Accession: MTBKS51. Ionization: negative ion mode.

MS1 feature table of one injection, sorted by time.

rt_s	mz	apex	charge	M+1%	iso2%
1090	623.671	1.0e1	-	-	-
1090	457.752	1.5e1	-	-	-
1091	576.663	1.5e1	-	-	-
1091	100.951	1.1e1	-	-	-
1091	510.712	7.1e0	-	-	-
1091	335.802	1.8e1	-	-	-
1091	467.766	1.6e1	-	-	-
1091	134.990	1.2e1	-	-	-
1091	461.750	1.1e1	-	-	-
1091	831.494	5.1e0	-	-	-
1092	100.932	1.5e1	-	-	-
1092	804.574	9.1e0	-	-	-
1093	183.014	2.1e1	-	-	-
1093	420.782	1.9e1	-	-	-
1093	484.767	8.1e0	-	-	-
1093	254.834	6.1e0	-	-	-
1094	145.930	2.7e1	-	-	-
1094	152.895	2.5e1	-	-	-
1094	538.720	1.2e1	-	-	-
1094	430.751	8.3e0	-	-	-
1094	318.800	8.1e0	-	-	-
1094	336.864	3.5e1	-	-	-
1094	206.972	1.6e1	-	-	-
1095	100.955	1.0e1	-	-	-
1095	307.858	6.2e1	-	-	-
1095	456.750	1.7e1	-	-	-
1095	498.755	1.4e1	-	-	-
1095	145.882	9.1e0	-	-	-
1095	451.791	8.6e0	-	-	-
1095	267.851	5.1e0	-	-	-
1096	469.779	2.4e1	-	-	-
1096	615.715	1.5e1	-	-	-
1096	794.553	1.2e1	-	-	-
1097	765.604	6.1e0	-	-	-
1097	711.579	4.1e0	-	-	-
1097	334.793	3.5e1	-	-	-
1097	159.893	1.2e1	-	-	-
1097	161.891	8.3e0	-	-	-
1097	461.770	4.1e0	-	-	-
1098	307.854	5.8e1	-	-	-
1098	422.760	1.1e1	-	-	-
1098	150.916	1.1e1	-	-	-
1098	191.938	8.1e0	-	-	-
1098	676.623	3.0e0	-	-	-
1098	216.879	9.5e0	-	-	-
1098	454.778	7.6e0	-	-	-
1098	617.681	7.1e0	-	-	-
1099	146.939	6.0e1	-	-	-
1099	180.904	8.9e0	-	-	-
1099	700.594	6.6e0	-	-	-
1099	162.894	1.5e1	-	-	-
1100	525.708	2.5e1	-	-	-
1100	453.789	2.2e1	-	-	-
1100	599.689	8.3e0	-	-	-
1100	644.622	8.1e0	-	-	-
1100	219.871	7.1e0	-	-	-
1100	136.913	7.1e0	-	-	-
1101	217.860	4.6e1	-	-	-
1101	152.898	2.5e1	-	-	-
1101	146.885	1.0e1	-	-	-
1101	308.859	9.1e0	-	-	-
1101	566.689	7.3e0	-	-	-
1102	338.863	6.1e0	-	-	-
1103	347.797	1.1e1	-	-	-
1104	100.939	9.5e0	-	-	-
1104	508.707	8.4e0	-	-	-
1104	180.899	7.1e0	-	-	-
1104	638.655	1.0e1	-	-	-
1104	467.759	1.0e1	-	-	-
1104	178.979	1.0e1	-	-	-
1104	142.948	4.1e0	-	-	-
1105	173.869	5.3e1	-	-	-
1105	147.946	3.1e0	-	-	-
1105	307.858	5.0e1	-	-	-
1106	217.863	3.9e1	-	-	-
1106	453.782	1.8e1	-	-	-
1106	424.788	1.6e1	-	-	-
1106	174.880	2.3e1	-	-	-
1106	334.784	1.9e1	-	-	-
1107	137.010	5.1e1	-	-	-
1107	173.872	4.5e1	-	-	-
1107	162.895	1.7e1	-	-	-
1107	116.926	1.5e1	-	-	-
1107	118.988	9.1e0	-	-	-
1107	164.899	9.1e0	-	-	-
1107	144.953	5.1e0	-	-	-
1107	103.953	4.1e0	-	-	-
1108	465.729	6.1e0	-	-	-
1108	206.972	1.5e1	-	-	-
1108	159.898	6.4e0	-	-	-
1109	118.950	6.1e0	-	-	-
1109	609.666	3.0e0	-	-	-
1110	290.804	8.1e0	-	-	-
1110	541.718	6.1e0	-	-	-
1110	178.978	1.3e1	-	-	-
1111	115.925	7.5e0	-	-	-
1111	103.921	1.9e1	-	-	-
1111	180.903	7.7e0	-	-	-
1111	715.590	3.0e0	-	-	-
1112	303.851	6.1e0	-	-	-
1112	114.946	5.1e0	-	-	-
1112	344.798	3.0e0	-	-	-
1112	183.014	1.9e1	-	-	-
1112	454.757	4.1e0	-	-	-
1112	134.862	3.0e0	-	-	-
1113	129.885	7.3e0	-	-	-
1113	134.986	1.1e1	-	-	-
1113	745.636	3.0e0	-	-	-
1114	190.929	4.3e1	-	-	-
1114	557.682	4.1e0	-	-	-
1114	253.836	4.1e0	-	-	-
1114	566.705	3.0e0	-	-	-
1114	137.010	5.4e1	-	-	-
1114	364.798	1.1e1	-	-	-
1114	615.678	7.1e0	-	-	-
1114	101.938	5.1e0	-	-	-
1115	448.694	2.0e0	-	-	-
1115	173.873	3.7e1	-	-	-
1115	160.894	1.4e1	-	-	-
1115	116.932	1.2e1	-	-	-
1116	408.796	8.0e0	-	-	-
1116	229.021	5.1e0	-	-	-
1116	147.939	4.1e0	-	-	-
1116	135.901	4.1e0	-	-	-
1116	168.895	3.0e0	-	-	-
1116	217.861	3.4e1	-	-	-
1116	262.867	1.5e1	-	-	-
1116	146.889	6.2e0	-	-	-
1116	239.895	2.0e0	-	-	-
1117	455.761	9.1e0	-	-	-
1117	150.919	9.1e0	-	-	-
1117	435.725	7.1e0	-	-	-
1117	319.815	2.0e0	-	-	-
1118	162.893	1.5e1	-	-	-
1118	118.993	1.0e1	-	-	-
1118	178.911	3.0e0	-	-	-
1118	615.692	7.1e0	-	-	-
1118	132.871	6.0e0	-	-	-
1119	352.852	1.9e1	-	-	-
1119	129.939	4.1e0	-	-	-
1119	496.748	5.1e0	-	-	-
1119	416.765	3.0e0	-	-	-
1120	118.935	4.1e0	-	-	-
1120	104.928	4.1e0	-	-	-
1120	206.974	2.2e1	-	-	-
1120	336.857	1.3e1	-	-	-
1120	129.881	7.1e0	-	-	-
1120	486.696	4.1e0	-	-	-
1120	599.723	3.0e0	-	-	-
1121	162.985	1.4e1	-	-	-
1121	178.978	1.3e1	-	-	-
1121	147.939	4.1e0	-	-	-
1121	102.949	5.5e1	-	-	-
1122	425.784	5.1e0	-	-	-
1122	295.814	3.0e0	-	-	-
1122	170.868	2.0e0	-	-	-
1122	134.987	2.2e1	-	-	-
1123	134.869	5.1e0	-	-	-
1123	152.898	1.6e1	-	-	-
1124	160.894	1.7e1	-	-	-
1124	174.880	1.6e1	-	-	-
1124	469.763	1.3e1	-	-	-
1124	697.607	4.1e0	-	-	-
1124	233.898	4.1e0	-	-	-
1124	158.898	7.1e0	-	-	-
1124	526.718	3.0e0	-	-	-
1125	116.928	1.6e1	-	-	-
1125	101.943	6.1e0	-	-	-
1125	144.894	3.0e0	-	-	-
1125	656.707	3.0e0	-	-	-
1125	132.916	4.1e0	-	-	-
1126	469.782	1.1e1	-	-	-
1126	129.889	6.1e0	-	-	-
1126	654.641	5.2e0	-	-	-
1126	151.927	5.1e0	-	-	-
1126	142.897	4.1e0	-	-	-
1126	300.866	3.0e0	-	-	-
1126	159.898	1.1e1	-	-	-
1126	500.747	4.1e0	-	-	-
1126	801.589	2.0e0	-	-	-
1127	146.939	3.7e1	-	-	-
1127	162.979	1.2e1	-	-	-
1127	150.915	8.1e0	-	-	-
1127	171.876	6.7e0	-	-	-
1127	611.700	4.1e0	-	-	-
1127	144.943	2.0e0	-	-	-
1127	496.728	6.5e0	-	-	-
1127	136.905	4.1e0	-	-	-
1128	422.787	4.1e0	-	-	-
1128	542.728	4.1e0	-	-	-
1128	401.803	3.0e0	-	-	-
1128	187.939	2.0e0	-	-	-
1128	352.852	1.7e1	-	-	-
1128	118.994	1.2e1	-	-	-
1128	364.787	5.1e0	-	-	-
1129	379.787	5.1e0	-	-	-
1129	217.860	2.4e1	-	-	-
1129	278.840	7.1e0	-	-	-
1129	129.936	5.0e0	-	-	-
1129	528.677	3.0e0	-	-	-
